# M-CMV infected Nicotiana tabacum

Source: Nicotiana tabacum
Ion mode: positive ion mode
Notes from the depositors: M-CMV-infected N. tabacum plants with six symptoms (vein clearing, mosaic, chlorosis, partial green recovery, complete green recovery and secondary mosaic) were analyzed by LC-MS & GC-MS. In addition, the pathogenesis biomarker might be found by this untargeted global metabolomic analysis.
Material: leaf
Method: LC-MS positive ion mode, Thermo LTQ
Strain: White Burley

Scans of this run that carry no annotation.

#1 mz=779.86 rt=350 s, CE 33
mz,intensity
497.49,100
719.61,90
523.48,67
720.59,32
498.43,19
595.60,18
524.59,11
596.74,8
721.73,5

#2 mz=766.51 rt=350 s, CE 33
mz,intensity
587.67,100
569.71,17
335.40,5

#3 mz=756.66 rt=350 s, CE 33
mz,intensity
500.47,100
496.56,67
719.74,65
738.62,49
737.62,47
478.60,44
455.60,35
722.21,30
495.81,26
578.27,26
739.97,26
518.51,24
313.61,21
483.50,21

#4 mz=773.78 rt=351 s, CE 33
mz,intensity
493.56,100
494.48,41
519.46,36
520.42,19
495.61,7
521.44,6
491.46,6

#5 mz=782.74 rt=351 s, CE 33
mz,intensity
497.49,100
498.56,97
519.47,92
524.57,45
502.63,43
523.49,36
721.67,34
765.88,26
763.62,21
499.58,19
764.74,19
747.93,17
521.54,16
645.36,12

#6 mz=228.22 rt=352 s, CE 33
mz,intensity
193.16,100
211.12,72
175.03,52
210.16,43
158.96,20

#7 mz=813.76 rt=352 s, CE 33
mz,intensity
519.51,100
535.47,89
520.47,22
536.60,22

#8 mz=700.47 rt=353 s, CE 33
mz,intensity
683.51,100
429.34,28
682.81,25
357.34,12
681.32,8
375.17,4

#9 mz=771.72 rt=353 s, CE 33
mz,intensity
493.54,100
491.52,93
519.48,49
521.45,42
492.75,25
494.52,21
520.45,16
522.58,10
591.49,5
573.71,4

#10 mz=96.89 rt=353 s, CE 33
mz,intensity
95.80,100
96.92,19

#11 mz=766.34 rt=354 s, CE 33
mz,intensity
587.82,100
482.62,92
463.52,61
721.58,46
509.38,42
493.52,30
719.75,26
735.00,25
746.76,23
696.94,20
483.65,19
731.58,19
747.84,19
698.15,18

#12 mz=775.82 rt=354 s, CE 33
mz,intensity
495.50,100
493.47,95
521.57,40
523.53,29
494.54,24
496.56,20
522.68,17
492.63,10
524.63,9
520.93,5

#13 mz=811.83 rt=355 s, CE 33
mz,intensity
519.51,100
533.41,79
520.63,24
534.50,17
315.22,5

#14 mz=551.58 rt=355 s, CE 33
mz,intensity
533.63,100
429.31,38
495.53,32
345.25,29
411.53,26
175.17,21
209.24,17
223.11,16
459.62,15
211.06,14
397.46,14
265.36,13
359.52,13
283.37,12

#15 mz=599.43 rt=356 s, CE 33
mz,intensity
567.60,100
549.65,95
581.48,66
411.45,29
429.55,29
509.51,20
223.24,19
209.23,18
427.59,18
531.51,17
289.25,17
191.15,16
221.18,15
361.46,14

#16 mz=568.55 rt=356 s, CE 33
mz,intensity
338.26,100
476.59,97
549.63,58
475.97,24
429.45,23
430.52,23
550.66,22
197.24,20
427.41,18
209.26,13
323.34,12
277.28,12
185.08,10
458.50,10

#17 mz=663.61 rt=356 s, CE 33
mz,intensity
607.43,100
551.36,59
495.47,9
608.42,6

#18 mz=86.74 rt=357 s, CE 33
mz,intensity
86.94,100
86.14,7

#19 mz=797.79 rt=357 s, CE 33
mz,intensity
519.54,100
520.52,23

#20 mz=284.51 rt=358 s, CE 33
mz,intensity
101.94,100
87.89,75
115.94,55
214.14,38
200.30,37
130.00,33
186.16,28
228.41,25
172.19,25
242.33,21
158.11,21
144.15,18
96.98,14
100.00,10

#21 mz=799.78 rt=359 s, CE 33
mz,intensity
520.49,100
519.49,67
521.46,18

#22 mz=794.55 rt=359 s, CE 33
mz,intensity
614.75,100
613.74,65
596.67,14
595.68,8
335.30,7
758.70,5

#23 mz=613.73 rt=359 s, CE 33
mz,intensity
595.59,100
521.61,44
539.70,30
596.66,30
503.49,24
522.60,14
337.48,14
543.56,10
540.66,10
489.66,9
335.44,9
333.37,9
557.66,8
577.77,8

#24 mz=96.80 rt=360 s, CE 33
mz,intensity
95.85,100
97.00,19

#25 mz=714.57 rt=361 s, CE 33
mz,intensity
696.54,100
534.52,19

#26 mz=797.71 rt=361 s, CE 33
mz,intensity
519.55,100
520.61,20

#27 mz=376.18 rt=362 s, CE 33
mz,intensity
359.16,100

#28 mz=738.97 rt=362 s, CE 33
mz,intensity
483.46,100
482.40,65
719.77,37
575.64,32
557.82,31
484.46,22
556.98,16
511.45,10
574.82,10
510.53,10
720.93,9
493.59,7
576.80,7
450.57,6

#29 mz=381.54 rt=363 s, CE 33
mz,intensity
307.21,100
363.29,34
183.91,32
334.94,31

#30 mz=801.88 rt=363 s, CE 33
mz,intensity
521.41,100
522.45,24

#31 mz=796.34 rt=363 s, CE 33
mz,intensity
519.62,100
617.73,15

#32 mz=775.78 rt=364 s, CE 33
mz,intensity
519.48,100
497.45,38
520.48,22
498.59,9

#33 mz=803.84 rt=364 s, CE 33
mz,intensity
522.54,100
521.55,61
523.54,20
520.59,5
524.61,5

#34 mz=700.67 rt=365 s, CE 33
mz,intensity
683.46,100
429.37,11
357.29,6
681.42,6

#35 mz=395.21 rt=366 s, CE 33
mz,intensity
152.94,100
264.97,24
264.28,5

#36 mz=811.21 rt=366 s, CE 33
mz,intensity
417.47,100

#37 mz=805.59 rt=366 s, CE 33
mz,intensity
521.53,100
520.60,95
524.56,71
523.65,69
525.53,64
522.53,49
519.55,45
526.68,18
549.55,14
736.82,8
547.47,6

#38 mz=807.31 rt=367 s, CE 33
mz,intensity
521.90,100
677.79,95
525.82,82
523.44,75
263.70,75
787.41,68
458.77,67
549.54,66
417.79,65
706.33,53
537.57,47
788.82,39
791.13,38
351.64,35

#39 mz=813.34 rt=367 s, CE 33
mz,intensity
417.41,100
418.46,21

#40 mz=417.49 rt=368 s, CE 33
mz,intensity
305.23,100
306.33,11

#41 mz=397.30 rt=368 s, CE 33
mz,intensity
152.98,100
153.99,52
265.78,50
264.86,20
155.17,5

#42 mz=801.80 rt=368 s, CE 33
mz,intensity
519.49,100
523.44,86
520.49,23
524.50,17

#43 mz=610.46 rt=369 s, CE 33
mz,intensity
355.20,100
313.35,47
575.64,32
337.47,27
356.25,18
267.11,14
593.66,9
284.93,7
281.16,6
221.09,4

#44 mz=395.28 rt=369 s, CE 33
mz,intensity
152.94,100
264.88,29
152.05,4

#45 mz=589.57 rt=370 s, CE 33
mz,intensity
529.42,100
530.42,49
477.45,9
533.46,9
531.44,8
513.49,5

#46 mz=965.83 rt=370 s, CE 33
mz,intensity
681.59,100
687.62,44
682.62,29
688.66,11
803.74,9
519.49,7
683.64,5
685.69,5
804.81,4

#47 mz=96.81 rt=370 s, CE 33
mz,intensity
95.88,100
97.01,35

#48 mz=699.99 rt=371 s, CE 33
mz,intensity
429.36,100
680.74,78
681.53,71
357.28,57
682.52,19
430.31,18
536.43,14
414.40,13
518.63,13
358.46,9
385.24,9
375.03,8
510.66,7
269.12,5

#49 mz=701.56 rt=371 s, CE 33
mz,intensity
683.40,100

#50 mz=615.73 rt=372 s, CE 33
mz,intensity
359.31,100
313.36,31
337.41,29
303.24,28
579.77,19
360.41,14
335.39,11
597.45,10
341.47,9
339.40,6
357.27,5
583.61,5
314.39,5
596.77,5

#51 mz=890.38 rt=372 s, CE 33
mz,intensity
853.93,100
854.82,96
283.20,77
610.50,63
591.55,58
871.67,41
609.53,41
592.58,38
872.60,30
855.89,28
611.56,28
606.76,24
629.67,24
870.76,24

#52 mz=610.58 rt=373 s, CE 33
mz,intensity
313.32,100
575.60,75
337.39,59
593.64,15
263.28,7
355.15,5

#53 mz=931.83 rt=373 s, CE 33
mz,intensity
653.52,100
681.53,46
654.54,27
682.60,13
769.75,8
491.42,5

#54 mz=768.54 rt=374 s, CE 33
mz,intensity
589.61,100
571.67,28
337.38,7
733.53,5

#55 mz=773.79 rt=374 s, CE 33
mz,intensity
493.41,100
521.42,40
519.51,23
494.43,22
495.48,18
522.47,9
520.62,7
496.55,4

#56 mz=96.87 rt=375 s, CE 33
mz,intensity
95.86,100
96.85,44

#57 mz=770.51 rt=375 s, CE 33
mz,intensity
589.55,100
590.62,46
571.68,23
572.67,12
337.46,8
733.62,6

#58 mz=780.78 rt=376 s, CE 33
mz,intensity
745.51,100
761.58,65
762.63,55
507.85,51
743.99,49
535.35,42
500.67,39
502.41,37
569.12,34
597.70,33
509.60,32
763.59,29
743.31,27
241.28,26

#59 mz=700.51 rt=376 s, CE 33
mz,intensity
683.46,100
429.36,73
681.41,37
357.35,33
430.60,9
375.09,7
519.74,6

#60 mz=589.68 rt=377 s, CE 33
mz,intensity
571.58,100
497.62,25
529.42,18
572.60,14
311.32,12
515.72,11
335.40,11
491.55,9
530.39,8
477.56,6
498.66,6
317.42,6
261.18,6
479.56,6

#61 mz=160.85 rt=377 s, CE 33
mz,intensity
128.85,100
143.01,10
144.00,5

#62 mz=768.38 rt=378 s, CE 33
mz,intensity
589.58,100
571.76,32
335.32,15
311.48,9
733.65,5

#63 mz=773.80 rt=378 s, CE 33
mz,intensity
495.54,100
519.38,48
496.53,20
520.44,11
493.46,11
521.50,5

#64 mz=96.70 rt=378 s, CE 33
mz,intensity
95.92,100
96.90,61

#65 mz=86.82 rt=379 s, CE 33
mz,intensity
86.85,100
69.06,1
58.97,1

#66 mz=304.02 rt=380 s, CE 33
mz,intensity
286.89,100
198.99,19

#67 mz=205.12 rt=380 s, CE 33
mz,intensity
187.04,100
185.93,62
170.01,28
169.15,14
148.95,7
188.05,6

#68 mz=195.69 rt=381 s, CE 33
mz,intensity
163.95,100
163.06,13
181.61,5

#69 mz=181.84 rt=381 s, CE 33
mz,intensity
149.97,100
134.01,66
133.05,29
135.04,25
149.10,21
167.89,20
162.97,10
164.05,6
167.29,5

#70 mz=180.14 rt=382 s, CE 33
mz,intensity
163.00,100
133.08,67
134.02,67
162.21,16
131.93,15
147.87,14
134.95,13
161.11,7

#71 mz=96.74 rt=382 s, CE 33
mz,intensity
96.91,100
95.96,68

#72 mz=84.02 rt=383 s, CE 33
mz,intensity
83.86,100
68.94,1

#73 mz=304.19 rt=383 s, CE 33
mz,intensity
286.78,100
199.09,19
286.07,8

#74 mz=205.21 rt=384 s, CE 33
mz,intensity
186.98,100
185.99,49
170.10,27
168.98,8
149.09,8
187.96,8

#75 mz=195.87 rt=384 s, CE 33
mz,intensity
163.85,100

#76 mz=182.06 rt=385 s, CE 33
mz,intensity
134.06,100
149.92,85
133.00,47
135.07,43
167.79,21
149.03,16
163.02,11
163.98,9
136.00,7
164.94,4

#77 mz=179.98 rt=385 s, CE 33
mz,intensity
163.06,100
133.02,61
133.98,31
132.07,19
162.07,15
147.99,9
161.00,9
135.03,9
151.04,6
146.89,4

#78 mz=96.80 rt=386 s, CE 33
mz,intensity
96.90,100
68.91,1

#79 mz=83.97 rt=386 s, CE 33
mz,intensity
83.92,100

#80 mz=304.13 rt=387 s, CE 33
mz,intensity
286.95,100
199.10,23
286.33,14

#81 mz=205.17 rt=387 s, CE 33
mz,intensity
187.02,100
186.07,52
170.14,23
149.00,10
169.05,8
187.95,8

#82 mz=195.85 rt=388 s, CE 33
mz,intensity
163.97,100
163.16,8
181.61,5

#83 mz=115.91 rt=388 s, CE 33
mz,intensity
83.77,100
115.98,88
96.90,19
69.95,5

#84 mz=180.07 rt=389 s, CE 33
mz,intensity
162.99,100
133.03,56
133.98,47
132.00,14
135.10,12
161.90,12
160.86,7
151.06,5

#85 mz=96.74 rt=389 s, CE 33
mz,intensity
96.94,100
95.84,44

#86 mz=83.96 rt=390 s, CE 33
mz,intensity
83.90,100

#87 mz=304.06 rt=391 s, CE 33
mz,intensity
286.83,100
198.96,19

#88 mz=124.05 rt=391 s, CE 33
mz,intensity
106.90,100
123.91,57
67.84,6

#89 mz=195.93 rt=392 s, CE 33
mz,intensity
163.84,100
181.59,6

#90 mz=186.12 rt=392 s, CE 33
mz,intensity
153.73,100
168.88,84
167.07,61
168.00,57
110.09,26
171.93,15
139.09,11
169.90,10
151.18,9
156.92,8
149.21,8
150.25,5

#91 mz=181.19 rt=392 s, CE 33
mz,intensity
134.06,100
133.02,68
163.01,40
135.05,29
148.86,10
161.99,7
164.02,6
131.98,5
